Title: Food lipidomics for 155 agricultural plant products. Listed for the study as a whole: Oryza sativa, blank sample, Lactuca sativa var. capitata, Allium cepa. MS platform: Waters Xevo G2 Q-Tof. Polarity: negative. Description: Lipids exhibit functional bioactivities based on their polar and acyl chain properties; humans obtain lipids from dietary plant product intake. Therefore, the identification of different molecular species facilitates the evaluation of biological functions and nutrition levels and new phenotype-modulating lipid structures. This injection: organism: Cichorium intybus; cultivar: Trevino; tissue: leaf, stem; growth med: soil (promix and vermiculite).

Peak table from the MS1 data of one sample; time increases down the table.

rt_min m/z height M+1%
10.07 231.933 3.0e2 -
10.08 670.451 3.8e2 -
10.08 699.495 3.0e2 -
10.08 937.541 2.0e2 -
10.08 938.538 2.9e2 -
10.09 937.525 2.5e2 -
10.09 109.042 6.2e2 -
10.09 698.490 3.4e2 -
10.10 142.881 3.0e2 -
10.10 939.544 1.9e2 -
10.10 696.469 6.6e2 -
10.12 197.811 2.7e2 -
10.12 137.009 2.3e2 -
10.12 754.434 1.6e2 -
10.12 772.389 1.5e2 -
10.13 239.066 2.0e2 -
10.14 672.472 5.4e2 -
10.14 1414.051 1.9e2 -
10.14 699.486 3.6e2 -
10.14 320.717 3.6e2 -
10.14 286.749 1.9e2 -
10.14 673.484 1.7e2 -
10.14 938.524 1.6e2 -
10.14 793.438 3.1e2 -
10.14 106.041 2.5e2 -
10.15 697.477 3.8e2 -
10.15 756.458 2.4e2 -
10.15 937.541 2.0e2 -
10.15 758.470 5.3e2 -
10.16 672.469 5.8e2 -
10.16 123.055 2.2e2 -
10.16 187.936 1.9e2 -
10.16 139.005 1.5e2 -
10.17 694.447 6.5e2 -
10.17 324.711 1.8e2 -
10.19 158.978 5.6e2 -
10.19 756.441 2.2e2 -
10.19 142.881 2.7e2 -
10.20 545.485 2.3e2 -
10.20 106.042 2.0e2 -
10.21 696.458 6.6e2 -
10.21 144.882 4.5e2 -
10.21 109.037 3.8e2 -
10.21 673.489 2.2e2 -
10.22 146.965 1.8e2 -
10.22 670.445 2.8e2 -
10.22 697.475 5.3e2 -
10.22 197.808 3.3e2 -
10.23 195.812 2.2e2 -
10.24 134.038 1.5e2 -
10.24 757.444 2.1e2 -
10.24 769.428 1.7e2 -
10.24 153.865 1.5e2 -
10.25 106.041 1.7e2 -
10.25 754.423 1.9e2 -
10.26 696.470 5.6e2 -
10.26 142.886 3.9e2 -
10.27 201.952 3.2e2 -
10.27 545.494 2.4e2 -
10.27 135.038 1.9e2 -
10.27 1079.919 2.3e2 -
10.27 938.554 2.9e2 -
10.27 124.055 1.6e2 -
10.28 701.718 5.2e2 -
10.29 734.460 3.6e2 -
10.29 758.468 2.9e2 -
10.29 698.461 5.8e2 -
10.30 938.535 3.3e2 -
10.31 144.880 3.3e2 -
10.31 756.450 3.1e2 -
10.31 670.459 2.5e2 -
10.31 701.717 5.7e2 -
10.31 729.442 1.5e2 -
10.32 672.467 6.5e2 -
10.32 697.479 6.4e2 -
10.32 694.445 5.9e2 -
10.32 142.882 2.6e2 -
10.32 139.005 1.6e2 -
10.33 320.718 2.6e2 -
10.34 670.451 3.6e2 -
10.34 123.054 4.6e2 -
10.34 545.498 2.6e2 -
10.34 937.519 3.2e2 -
10.34 732.438 2.9e2 -
10.34 288.753 1.5e2 -
10.35 320.710 4.2e2 -
10.36 734.455 1.8e2 -
10.36 106.039 2.1e2 -
10.37 1079.926 2.0e2 -
10.37 127.051 2.2e2 -
10.37 673.483 4.0e2 -
10.37 197.809 2.7e2 -
10.37 756.434 1.8e2 -
10.38 698.495 1.5e2 -
10.38 106.042 2.0e2 -
10.38 758.456 1.7e2 -
10.39 322.715 3.8e2 -
10.39 1079.900 3.6e2 -
10.39 320.716 2.5e2 -
10.39 938.537 2.4e2 -
10.39 195.812 2.1e2 -
10.39 110.038 1.5e2 -
10.39 123.059 1.5e2 -
10.40 699.500 2.5e2 -
10.40 691.430 2.7e2 -
10.41 698.471 4.2e2 -
10.41 758.472 2.2e2 -
10.41 1490.050 1.8e2 -
10.41 134.039 1.8e2 -
10.41 1491.055 3.2e2 -
10.42 938.521 3.0e2 -
10.42 545.478 1.6e2 -
10.42 791.420 2.4e2 -
10.42 756.448 2.2e2 -
10.42 124.050 1.6e2 -
10.43 673.493 2.9e2 -
10.43 101.936 1.7e2 -
10.44 673.458 1.8e2 -
10.44 696.474 5.6e2 -
10.44 937.542 2.5e2 -
10.44 106.041 3.0e2 -
10.44 939.526 1.8e2 -
10.45 1080.920 3.0e2 -
10.45 952.513 2.1e2 -
10.46 699.497 2.0e2 -
10.46 187.948 1.8e2 -
10.47 197.810 2.2e2 -
10.47 938.545 1.8e2 -
10.47 937.525 2.0e2 -
10.47 120.059 1.9e2 -
10.47 670.456 2.7e2 -
10.48 124.053 2.6e2 -
10.49 142.885 5.6e2 -
10.49 691.431 3.2e2 -
10.49 938.527 2.6e2 -
10.49 320.712 1.5e2 -
10.49 195.813 3.0e2 -
10.50 121.038 3.7e2 -
10.50 219.850 3.2e2 -
10.50 697.471 4.8e2 -
10.50 322.711 2.1e2 -
10.51 938.542 3.4e2 -
10.52 672.468 6.3e2 -
10.52 780.440 3.1e2 -
10.53 674.481 1.8e2 -
10.53 1080.935 1.6e2 -
10.53 694.449 3.5e2 -
10.53 698.468 2.4e2 -
10.53 937.521 1.9e2 -
10.54 697.476 6.3e2 -
10.54 158.977 5.1e2 -
10.54 106.042 2.6e2 -
10.54 193.055 1.6e2 -
10.55 146.964 2.0e2 -
10.56 136.055 1.7e2 -
10.56 729.418 1.7e2 -
10.56 952.508 1.6e2 -
10.56 731.419 3.4e2 -
10.56 195.808 2.6e2 -
10.56 134.036 1.7e2 -
10.58 673.477 2.9e2 -
10.58 197.807 3.8e2 -
10.58 778.429 1.7e2 -
10.59 138.021 1.7e2 -
10.59 148.053 3.1e2 -
10.59 377.265 1.8e2 -
10.59 139.008 1.7e2 -
10.60 124.050 1.8e2 -
10.60 937.513 4.0e2 -
10.60 127.050 1.9e2 -
10.60 322.719 3.7e2 -
10.60 121.032 2.5e2 -
10.61 952.513 2.3e2 -
10.61 121.040 2.2e2 -
10.61 756.430 1.8e2 -
10.61 707.442 1.5e2 -
10.62 951.528 1.9e2 -
10.62 694.459 3.8e2 -
10.62 182.835 2.3e2 -
10.62 734.452 1.5e2 -
10.63 124.056 2.8e2 -
10.63 197.813 1.8e2 -
10.63 113.001 1.7e2 -
10.63 127.053 1.5e2 -
10.63 672.469 7.3e2 66
10.63 123.058 2.7e2 -
10.63 698.483 2.0e2 -
10.63 136.048 1.6e2 -
10.64 672.480 5.1e2 -
10.64 951.505 2.8e2 -
10.64 756.449 2.0e2 -
10.64 780.450 1.6e2 -
10.65 107.025 1.8e2 -
10.66 320.717 2.4e2 -
10.66 937.536 2.1e2 -
10.66 951.514 2.0e2 -
10.67 669.451 6.7e2 -
10.67 187.940 2.9e2 -
10.67 694.448 2.5e2 -
10.67 112.999 1.5e2 -
10.68 137.035 1.8e2 -
10.68 672.466 6.8e2 -
10.68 694.462 3.4e2 -
10.68 106.038 2.6e2 -
10.69 144.880 4.4e2 -
10.69 150.069 2.3e2 -
10.69 123.056 1.7e2 -
10.69 796.437 1.6e2 -
10.70 318.724 1.6e2 -
10.70 937.542 2.4e2 -
10.71 157.934 2.0e2 -
10.71 121.034 1.5e2 -
10.71 696.471 6.4e2 -
10.71 124.051 1.8e2 -
10.72 136.049 3.2e2 -
10.72 756.453 2.5e2 -
10.73 106.041 2.7e2 -
10.73 729.411 1.7e2 -
10.73 692.430 1.6e2 -
10.73 101.933 1.5e2 -
10.73 938.546 2.0e2 -
10.73 159.974 1.5e2 -
10.74 146.966 2.2e2 -
10.74 127.052 2.1e2 -
10.74 123.052 2.8e2 -
10.74 793.425 2.0e2 -
10.74 122.032 1.5e2 -
10.75 691.443 5.8e2 -
10.75 180.843 4.3e2 -
10.75 182.844 2.8e2 -
10.75 758.458 2.3e2 -
10.75 754.445 1.7e2 -
10.76 939.541 1.8e2 -
10.76 791.414 1.6e2 -
10.76 158.977 6.7e2 -
10.76 952.514 3.5e2 -
10.76 670.445 3.0e2 -
10.76 813.395 1.6e2 -
10.77 937.536 4.1e2 -
10.77 691.431 3.9e2 -
10.77 938.525 2.2e2 -
10.78 320.719 2.8e2 -
10.78 130.039 2.4e2 -
10.78 144.880 4.1e2 -
10.78 699.488 2.6e2 -
10.79 158.974 5.6e2 -
10.79 142.881 3.0e2 -
10.80 673.458 4.7e2 -
10.80 692.446 1.8e2 -
10.80 322.721 1.6e2 -
10.81 698.484 2.7e2 -
10.81 320.710 2.3e2 -
10.81 110.035 1.6e2 -
10.82 937.527 3.1e2 -
10.82 793.443 2.3e2 -
10.82 729.435 2.5e2 -
10.82 756.442 2.0e2 -
10.82 124.055 1.8e2 -
10.82 121.040 1.6e2 -
10.83 951.512 2.3e2 -
10.84 127.052 1.8e2 -
10.85 793.433 1.6e2 -
10.85 669.459 5.6e2 -
10.85 694.448 4.8e2 -
10.86 791.421 1.9e2 -
10.86 197.806 1.7e2 -
10.86 756.433 1.5e2 -
10.87 144.882 3.5e2 -
10.87 320.720 2.2e2 -
10.87 159.977 3.6e2 -
10.88 322.718 3.2e2 -
10.88 197.810 2.2e2 -
10.89 134.037 4.1e2 -
10.89 697.480 3.9e2 -
10.89 670.455 3.5e2 -
10.89 199.805 2.8e2 -
10.89 819.540 2.4e2 -
10.89 136.053 2.1e2 -
10.89 939.545 4.4e2 -
10.89 137.010 2.6e2 -
10.90 144.886 2.7e2 -
10.90 157.935 2.3e2 -
10.90 793.429 1.9e2 -
10.90 195.808 2.5e2 -
10.90 106.046 2.0e2 -
10.91 691.432 3.3e2 -
10.91 112.996 2.3e2 -
10.92 204.931 2.6e2 -
10.92 182.839 1.6e2 -
10.92 142.883 2.8e2 -
10.92 137.038 2.1e2 -
10.93 219.841 3.6e2 -
10.93 199.807 2.2e2 -
10.94 123.056 1.8e2 -
10.94 694.465 4.1e2 -
10.94 197.808 3.6e2 -
10.94 221.844 1.8e2 -
10.94 759.464 1.8e2 -
10.95 144.885 2.9e2 -
10.95 670.466 2.3e2 -
10.95 937.534 6.6e2 -
10.95 195.813 3.1e2 -
10.95 485.289 2.0e2 -
10.96 696.474 6.2e2 -
10.97 697.485 4.4e2 -
10.97 753.435 1.6e2 -
10.97 672.460 4.0e2 -
10.97 670.453 2.8e2 -
10.97 322.715 2.3e2 -
10.98 694.451 4.9e2 -
10.98 134.037 1.7e2 -
10.98 139.006 3.6e2 -
10.98 793.432 2.7e2 -
10.99 142.880 2.4e2 -
10.99 320.720 2.0e2 -
10.99 144.877 2.4e2 -
10.99 286.754 2.4e2 -
11.00 694.463 3.1e2 -
11.00 870.611 2.0e2 -
11.00 130.047 1.8e2 -
11.00 691.437 2.9e2 -
11.01 106.043 2.4e2 -
11.01 758.478 1.8e2 -
11.02 812.408 1.6e2 -
11.02 732.433 2.1e2 -
11.02 150.067 1.6e2 -
11.02 952.518 1.6e2 -
11.03 144.883 2.7e2 -
11.03 670.442 4.1e2 -
11.03 137.011 1.9e2 -
11.04 696.468 4.3e2 -
11.04 694.449 3.8e2 -
11.04 123.055 2.3e2 -
11.04 670.467 1.8e2 -
11.04 672.471 7.0e2 -
11.04 142.879 3.9e2 -
11.04 197.812 3.3e2 -
11.04 699.493 2.2e2 -
11.05 755.431 2.4e2 -
11.05 698.478 2.2e2 -
11.05 758.465 2.2e2 -
11.06 195.813 2.0e2 -
11.06 201.955 2.9e2 -
11.07 180.840 7.2e2 -
11.07 791.422 2.5e2 -
11.07 125.035 2.1e2 -
11.07 137.014 2.4e2 -
11.07 219.848 1.9e2 -
11.07 146.881 1.7e2 -
11.07 951.519 1.5e2 -
11.07 697.473 5.6e2 -
11.07 739.464 1.8e2 -
11.07 139.006 1.5e2 -
11.08 697.485 3.9e2 -
11.08 691.448 2.5e2 -
11.08 136.052 1.8e2 -
11.09 320.721 2.3e2 -
11.09 142.884 3.3e2 -
11.09 123.060 2.1e2 -
11.10 322.720 1.5e2 -
11.10 672.473 6.8e2 41
11.10 670.452 2.5e2 -
11.10 778.427 1.5e2 -
11.12 137.030 2.1e2 -
11.12 110.040 1.8e2 -
11.13 669.450 5.4e2 -
11.14 146.968 2.7e2 -
11.14 148.050 2.6e2 -
11.14 320.725 3.4e2 -
11.15 134.038 1.7e2 -
11.15 125.038 1.7e2 -
11.16 938.542 1.6e2 -
11.17 158.978 7.0e2 -
11.17 697.482 5.8e2 -
11.17 187.943 2.5e2 -
11.17 139.007 2.3e2 -
11.17 691.435 5.7e2 -
11.17 753.416 1.7e2 -
11.19 694.463 4.0e2 -
11.19 106.042 3.2e2 -
11.19 197.809 1.8e2 -
11.19 159.978 1.6e2 -
11.20 954.512 3.1e2 -
11.20 148.055 1.8e2 -
11.20 692.441 1.6e2 -
11.20 146.966 1.6e2 -
11.20 144.881 3.3e2 -
11.20 727.411 2.4e2 -
11.21 791.416 1.7e2 -
11.21 201.955 1.7e2 -
11.22 187.943 1.6e2 -
11.22 195.807 1.6e2 -
11.23 694.454 2.9e2 -
11.23 158.978 5.4e2 -
11.23 756.458 4.4e2 -
11.23 673.469 4.0e2 -
11.23 224.902 1.5e2 -
11.23 669.451 6.6e2 -
11.23 134.036 1.8e2 -
11.24 729.425 2.2e2 -
